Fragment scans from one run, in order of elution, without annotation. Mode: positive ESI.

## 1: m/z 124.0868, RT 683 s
83.061=3 124.087=100

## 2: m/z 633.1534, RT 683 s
264.174=7 266.967=7 299.058=7 353.233=7
356.067=14 357.063=13 358.066=8 372.126=8
373.099=7 633.148=100

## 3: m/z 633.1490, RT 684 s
299.057=5 300.058=6 355.067=5 357.061=6
371.097=8 372.096=9 373.097=12 448.119=9
549.355=4 633.150=100

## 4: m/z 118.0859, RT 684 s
94.946=8 118.087=100

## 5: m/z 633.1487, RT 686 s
87.043=17 275.195=12 299.058=17 357.077=17
371.092=12 372.098=16 373.104=20 631.435=26
631.562=41 633.151=100

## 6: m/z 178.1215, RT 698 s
84.047=5 121.062=2 123.092=4 126.082=4
135.925=7 137.093=5 153.941=10 178.120=100

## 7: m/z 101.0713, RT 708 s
98.091=10 101.072=100

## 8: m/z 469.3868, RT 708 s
109.080=3 184.886=4 284.814=12 286.824=3
312.763=3 342.052=3 466.468=3 466.534=5
467.534=8 469.384=100

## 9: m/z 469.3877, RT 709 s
184.891=5 285.817=5 332.829=4 352.796=4
410.932=5 420.815=4 427.827=4 466.534=21
467.544=7 469.384=100

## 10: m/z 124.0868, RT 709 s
84.043=4 124.086=100

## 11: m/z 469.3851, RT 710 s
186.100=6 266.961=5 285.813=7 302.820=5
338.178=5 413.751=5 464.524=5 466.533=28
467.539=8 469.385=100

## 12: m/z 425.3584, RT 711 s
162.902=3 174.965=3 209.978=3 275.812=3
284.812=6 285.810=3 321.673=3 360.786=6
378.812=3 425.358=100

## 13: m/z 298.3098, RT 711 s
123.118=10 162.009=11 184.884=21 251.858=8
251.905=8 252.879=12 258.282=10 269.921=14
287.787=11 298.307=100

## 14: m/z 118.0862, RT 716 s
116.028=9 118.087=100

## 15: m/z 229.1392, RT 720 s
109.098=10 135.092=11 145.947=9 161.114=15
162.092=9 174.100=11 184.888=27 189.117=13
199.969=13 229.136=100

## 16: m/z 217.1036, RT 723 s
82.945=9 133.932=12 133.967=6 151.940=8
176.955=15 190.999=9 192.147=7 192.961=8
200.117=8 217.105=100

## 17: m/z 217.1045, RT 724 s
80.930=11 80.947=9 133.932=17 148.084=7
151.944=8 176.948=6 217.104=100

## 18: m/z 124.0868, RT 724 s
123.031=3 123.052=6 123.089=11 124.038=13
124.087=100

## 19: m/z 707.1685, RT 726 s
225.042=11 226.044=8 286.004=8 299.064=7
342.024=6 356.072=6 357.073=11 373.125=5
447.115=5 707.167=100

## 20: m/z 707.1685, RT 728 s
184.075=12 184.885=13 223.059=11 225.043=16
286.006=8 314.278=9 355.063=9 373.095=9
377.267=8 707.169=100

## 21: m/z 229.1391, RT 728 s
119.075=13 119.976=25 148.090=8 181.981=8
184.887=17 185.887=7 190.004=5 199.142=6
211.125=10 229.137=100

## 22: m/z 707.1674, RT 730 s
226.044=9 355.069=10 366.135=16 371.102=15
447.114=16 551.323=9 663.612=9 678.293=10
698.915=13 707.164=100

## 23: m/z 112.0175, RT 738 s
74.936=10 88.006=41 89.006=16 97.010=74
98.008=27 99.001=15 100.013=63 101.047=15
106.015=100 109.020=22

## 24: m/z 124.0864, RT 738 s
115.964=1 124.087=100

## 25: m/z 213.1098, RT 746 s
123.114=5 130.071=13 170.187=9 213.112=100

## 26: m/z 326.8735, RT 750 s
192.870=22 230.889=18 233.898=20 243.881=22
261.895=100 263.889=18 279.904=31 281.898=39
284.807=21 289.289=17

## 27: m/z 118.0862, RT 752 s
115.529=11 118.086=100

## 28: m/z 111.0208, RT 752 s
78.997=13 88.003=24 97.010=100 101.019=20
106.014=25 107.017=18 109.023=11

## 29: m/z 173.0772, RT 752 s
130.057=9 132.056=7 151.939=5 173.076=100

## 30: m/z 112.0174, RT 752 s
79.997=11 88.006=58 89.082=5 97.010=100
98.006=16 100.011=9 100.996=10 107.011=17
108.010=7 109.018=39

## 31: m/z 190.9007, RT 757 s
84.046=52 87.979=98 107.058=41 121.967=61
133.082=59 133.958=45 146.987=41 149.103=57
159.991=50 190.902=100

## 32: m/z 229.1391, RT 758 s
118.966=7 146.085=4 163.967=18 165.957=7
184.888=23 186.979=8 188.093=9 190.892=5
229.140=100

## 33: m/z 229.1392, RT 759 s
80.947=7 90.978=8 119.972=7 148.083=10
163.963=10 170.082=8 186.981=13 189.112=13
190.117=9 229.139=100

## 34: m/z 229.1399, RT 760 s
90.977=6 148.080=8 149.078=15 163.965=11
172.087=5 184.884=5 186.981=20 190.094=7
190.113=7 229.141=100

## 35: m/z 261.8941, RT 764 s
177.100=51 180.997=49 190.982=47 204.111=60
217.889=49 220.866=60 235.892=51 237.995=65
243.884=58 261.891=100

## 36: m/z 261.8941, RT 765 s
115.963=79 182.959=76 194.010=86 202.131=83
206.120=69 210.883=90 212.872=100 230.884=66
238.877=100 256.898=86

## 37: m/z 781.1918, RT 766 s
225.037=7 285.003=6 286.999=9 355.070=11
371.106=12 374.096=6 621.447=7 777.631=9
779.513=11 781.188=100

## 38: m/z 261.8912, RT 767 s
80.947=47 116.975=77 161.080=40 210.881=53
213.027=67 215.895=39 221.022=61 233.909=47
243.881=42 261.888=100

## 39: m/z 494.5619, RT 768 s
158.966=7 241.919=4 284.808=4 325.973=4
453.333=6 472.948=4 473.480=4 489.805=4
491.568=4 494.565=100

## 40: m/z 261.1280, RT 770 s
133.969=9 170.991=10 176.113=9 189.093=14
204.008=9 228.891=20 230.819=10 253.899=10
256.887=19 261.130=100

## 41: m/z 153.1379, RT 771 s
111.077=6 153.138=100

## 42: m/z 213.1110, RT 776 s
130.086=22 131.024=9 167.071=11 213.110=100

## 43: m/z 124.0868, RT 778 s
115.960=1 124.087=100

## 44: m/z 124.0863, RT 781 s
107.064=2 124.086=100

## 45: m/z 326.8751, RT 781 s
90.975=35 158.964=26 190.902=18 212.874=14
233.899=34 261.893=100 263.887=17 279.904=27
282.907=26 325.207=15

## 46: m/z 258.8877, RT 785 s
90.977=100 132.987=12 174.088=8 190.902=8
208.889=6 217.879=12 235.893=12 242.112=9
257.147=11 257.173=20

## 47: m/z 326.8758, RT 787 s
90.977=42 158.963=39 162.905=23 230.864=17
240.877=19 243.878=21 261.893=100 263.890=20
279.900=53 281.902=24

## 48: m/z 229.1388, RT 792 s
119.976=14 129.969=8 145.956=6 162.048=7
163.965=5 184.891=12 186.974=4 190.096=5
190.109=7 229.138=100

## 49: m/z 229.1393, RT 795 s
142.987=8 149.078=7 163.964=6 165.954=6
172.110=5 184.887=13 188.101=6 202.900=7
204.996=6 229.139=100

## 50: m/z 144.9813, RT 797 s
103.086=5 104.048=4 115.962=4 117.960=4
117.979=13 121.965=100 123.964=4 131.956=8
133.959=6 144.981=83

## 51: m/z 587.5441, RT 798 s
174.020=2 233.185=3 315.888=2 466.717=2
476.734=2 517.341=2 524.343=2 557.915=2
585.493=2 587.549=100

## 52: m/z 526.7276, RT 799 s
162.053=12 190.902=100 190.934=10 226.959=12
289.006=12 294.915=11 363.052=10 509.408=12
523.598=36 524.837=10

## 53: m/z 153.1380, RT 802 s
152.081=8 152.115=13 153.098=17 153.138=100

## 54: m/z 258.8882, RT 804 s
90.978=100 133.078=12 161.096=12 175.994=16
184.080=11 209.037=8 213.101=18 218.141=9
257.118=18 257.171=16

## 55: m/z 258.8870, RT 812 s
90.977=100 115.967=9 180.995=11 190.017=12
190.972=10 202.122=9 212.200=9 241.085=9
246.021=9 257.153=12

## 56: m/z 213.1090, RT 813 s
190.805=14 213.111=100

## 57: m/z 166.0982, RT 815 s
108.003=14 124.089=34 126.099=10 148.082=8
166.100=100

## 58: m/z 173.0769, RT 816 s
151.940=5 169.956=5 173.078=100

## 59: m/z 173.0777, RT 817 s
90.976=7 130.064=28 133.931=5 134.072=4
151.944=13 173.076=100

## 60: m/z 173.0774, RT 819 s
101.071=11 130.055=11 173.075=100

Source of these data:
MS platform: maXis
Method: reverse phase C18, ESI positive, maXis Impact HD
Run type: blank
Project: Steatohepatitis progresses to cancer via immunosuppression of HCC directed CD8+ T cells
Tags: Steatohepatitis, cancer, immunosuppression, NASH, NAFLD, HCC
